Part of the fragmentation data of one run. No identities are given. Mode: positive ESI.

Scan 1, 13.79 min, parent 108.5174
93.054 56
97.013 100

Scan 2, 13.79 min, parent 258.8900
90.978 100
115.957 22
161.060 24
205.064 30
215.096 21
216.082 21
219.055 22
219.120 46
229.049 71
257.117 29

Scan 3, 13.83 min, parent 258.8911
90.976 100
115.960 13
145.102 11
188.101 18
193.000 10
205.048 25
215.152 14
227.081 21
243.065 16
243.885 10

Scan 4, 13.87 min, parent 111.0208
81.986 13
88.006 54
89.992 10
97.010 100
98.007 18
105.994 13
106.016 97
107.012 9
108.850 11
111.021 26

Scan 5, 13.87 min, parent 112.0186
79.999 11
88.004 68
89.005 14
97.010 100
98.007 65
100.013 32
106.015 92
107.013 18
110.019 16
112.020 10

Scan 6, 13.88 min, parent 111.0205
88.005 67
97.009 100
98.008 10
100.013 34
106.016 56
107.015 45
109.020 38
111.019 42

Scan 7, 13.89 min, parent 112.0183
87.989 8
88.005 37
97.011 100
98.010 10
100.013 15
101.069 7
106.016 57
107.014 39
110.017 19
112.018 7

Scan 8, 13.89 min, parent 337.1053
190.895 10
222.123 7
266.129 7
293.154 7
296.343 8
298.888 8
307.109 7
335.194 11
335.221 9
337.109 100

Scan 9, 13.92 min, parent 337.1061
97.077 9
149.105 11
164.040 16
188.907 12
247.052 9
279.274 9
298.034 9
335.153 11
335.223 12
337.105 100

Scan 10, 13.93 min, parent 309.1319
138.907 8
174.975 9
202.858 8
214.107 8
237.120 16
242.854 16
264.883 12
266.884 8
292.105 9
309.131 100

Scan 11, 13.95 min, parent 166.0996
80.948 5
82.945 4
107.059 6
123.085 5
124.067 10
124.087 12
125.078 5
126.068 5
166.100 100

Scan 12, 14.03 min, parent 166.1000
82.946 8
83.062 24
109.075 7
120.084 5
123.057 8
124.088 52
125.081 8
135.056 8
149.078 11
166.096 100

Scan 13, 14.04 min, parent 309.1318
80.947 8
82.947 7
83.060 7
90.975 15
159.092 7
172.100 7
233.107 8
240.962 6
307.164 6
309.131 100

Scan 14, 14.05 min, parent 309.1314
90.975 11
97.106 11
179.182 11
190.911 11
240.906 15
242.925 11
264.156 12
306.939 11
307.198 13
309.129 100

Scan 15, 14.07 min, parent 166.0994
121.981 10
123.092 10
124.065 8
124.084 43
125.085 13
126.098 7
148.087 13
166.100 100

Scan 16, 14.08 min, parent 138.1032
80.948 6
97.077 6
98.098 4
110.071 6
136.076 4
138.101 100

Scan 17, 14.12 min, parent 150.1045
80.947 30
109.074 10
110.062 8
123.058 11
124.073 8
136.103 7
150.105 100

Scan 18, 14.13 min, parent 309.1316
80.946 100
82.944 35
90.976 43
120.966 38
128.930 40
139.985 48
158.966 80
242.853 46
242.903 46
307.181 49

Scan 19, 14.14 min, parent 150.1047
80.949 37
82.944 17
82.960 8
110.099 10
123.098 9
135.052 9
150.103 100

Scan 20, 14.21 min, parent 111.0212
88.004 41
88.054 15
97.009 41
98.008 9
106.014 100
107.013 14
108.946 4
109.018 17
111.024 15

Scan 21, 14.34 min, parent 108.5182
108.054 100
108.078 81
108.964 85

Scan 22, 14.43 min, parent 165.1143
80.949 23
83.058 20
123.094 40
124.086 100
125.091 18
126.066 47
131.959 21
139.033 17
147.081 20
149.085 34

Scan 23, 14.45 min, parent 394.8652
90.977 44
158.966 90
186.102 9
226.954 100
227.957 10
257.104 13
260.892 11
260.951 10
326.879 10
393.219 26

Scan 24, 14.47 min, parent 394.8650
90.977 70
120.991 14
158.965 52
174.939 13
188.909 14
224.973 12
226.952 100
248.130 11
352.796 17
393.218 15

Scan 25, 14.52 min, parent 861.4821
270.987 4
301.209 3
323.199 4
329.026 6
583.248 10
584.254 4
605.237 12
606.236 6
607.257 4
861.478 100

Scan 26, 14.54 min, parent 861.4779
270.987 4
323.197 2
329.032 9
330.034 2
583.253 14
584.254 3
605.236 12
606.241 6
639.515 2
861.477 100

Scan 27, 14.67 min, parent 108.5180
77.002 5
86.950 5
87.004 13
88.007 16
96.009 17
97.010 21
98.013 100
104.032 6
105.015 12
106.018 5

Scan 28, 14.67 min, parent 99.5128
78.998 5
88.004 30
96.009 4
97.011 100
98.008 8

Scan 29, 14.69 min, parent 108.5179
78.000 16
79.020 6
86.004 6
87.004 36
96.010 81
97.011 33
97.987 6
98.014 100
99.012 5
106.016 10

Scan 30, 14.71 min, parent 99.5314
78.991 4
87.006 24
88.005 27
88.020 12
90.947 3
92.946 5
95.974 4
96.010 15
97.010 100
98.010 10

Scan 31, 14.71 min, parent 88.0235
82.996 42
86.007 100
88.023 58

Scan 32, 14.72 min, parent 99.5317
77.998 9
87.004 55
88.006 21
88.021 17
89.003 12
92.950 9
96.010 75
97.010 100
97.028 37
98.004 9

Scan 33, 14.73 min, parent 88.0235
74.937 50
75.883 57
78.000 85
86.007 100

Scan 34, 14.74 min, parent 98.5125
77.999 7
87.005 91
90.946 4
95.004 5
96.010 100
97.010 13

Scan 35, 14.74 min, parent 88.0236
77.004 35
78.001 100
82.996 38
85.992 38
86.009 17

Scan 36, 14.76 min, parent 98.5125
77.999 9
87.004 97
88.005 6
90.947 10
95.011 7
96.010 100
97.011 4

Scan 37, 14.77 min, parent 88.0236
78.000 100
86.008 43
86.083 13
88.024 11

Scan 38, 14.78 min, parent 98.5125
87.005 89
90.946 5
95.012 3
96.010 100
97.011 9

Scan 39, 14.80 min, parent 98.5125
87.004 95
90.948 5
95.011 6
96.010 100
97.011 6

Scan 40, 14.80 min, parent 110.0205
77.999 5
86.006 6
87.004 100
95.012 5
96.009 72
97.010 5
98.015 7
99.014 24
105.016 13
110.019 6

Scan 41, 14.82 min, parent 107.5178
74.976 10
78.005 12
86.006 100
87.002 42
95.011 41
96.009 14
97.010 16
98.009 12
104.013 18
105.032 12

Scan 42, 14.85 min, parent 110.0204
77.999 7
86.006 4
87.004 100
95.012 4
96.010 66
97.010 6
98.014 3
99.013 18
105.016 8
110.021 8

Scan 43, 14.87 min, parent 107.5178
76.991 17
85.007 19
86.006 100
87.003 13
88.954 12
95.013 56
97.005 19
97.952 11
97.999 19

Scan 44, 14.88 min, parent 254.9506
169.933 24
195.910 24
213.924 33
231.904 19
231.935 50
232.931 27
234.954 18
250.934 23
252.966 19
254.952 100

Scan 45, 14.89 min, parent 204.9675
105.034 32
114.973 20
139.987 29
150.014 20
160.018 38
169.021 30
170.986 26
172.028 78
185.065 30
192.041 100

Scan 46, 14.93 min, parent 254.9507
169.937 19
201.925 25
208.027 17
212.931 22
212.964 19
213.925 100
231.912 25
231.934 37
236.946 30
254.953 22

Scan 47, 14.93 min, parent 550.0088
115.959 17
133.972 17
151.982 8
247.933 5
525.986 10
526.995 100
527.495 30
527.998 7
538.497 14
539.011 5

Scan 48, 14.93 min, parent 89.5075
78.000 4
86.007 4
87.005 100

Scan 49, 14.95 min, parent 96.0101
78.995 3
86.007 9
87.005 100
90.950 6
92.047 5
94.011 3
96.010 70

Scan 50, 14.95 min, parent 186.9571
105.934 24
108.959 19
117.976 26
118.944 59
128.937 24
136.953 25
153.955 56
159.969 26
163.942 60
181.953 100

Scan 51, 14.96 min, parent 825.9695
263.904 11
266.883 4
337.904 8
357.906 7
470.917 4
561.936 5
581.943 6
693.941 9
695.939 5
825.961 100

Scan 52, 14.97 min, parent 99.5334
77.999 5
79.018 3
86.007 4
87.005 100
88.024 5
90.947 11
95.013 8
96.010 57
97.010 6

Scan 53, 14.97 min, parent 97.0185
77.987 4
77.999 6
85.007 5
86.007 15
87.005 100
88.003 5
90.923 4
90.948 15
95.011 7

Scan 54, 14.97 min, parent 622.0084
226.791 89
265.236 62
272.932 70
309.956 87
332.941 65
354.964 68
413.978 100
415.980 87
483.704 73
513.221 70

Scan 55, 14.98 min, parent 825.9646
191.966 11
247.943 7
263.904 24
270.942 9
337.896 13
469.920 7
581.936 20
583.925 7
693.988 7
825.964 100

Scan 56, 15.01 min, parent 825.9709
263.905 21
335.903 10
337.901 17
469.916 13
581.933 17
583.931 14
675.978 8
693.950 22
695.936 8
825.966 100

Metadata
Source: Citrus sinensis
Mass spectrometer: maXis 4G
Preparation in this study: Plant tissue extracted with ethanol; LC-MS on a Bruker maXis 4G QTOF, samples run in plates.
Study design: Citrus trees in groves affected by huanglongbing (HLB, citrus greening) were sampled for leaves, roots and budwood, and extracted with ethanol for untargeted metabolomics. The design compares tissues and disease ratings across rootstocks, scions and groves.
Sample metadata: strain: Hamlin; genotype: rootstock: Swingle; material: Leaf; hlb disease rating: 1; health: Survivor
Dataset: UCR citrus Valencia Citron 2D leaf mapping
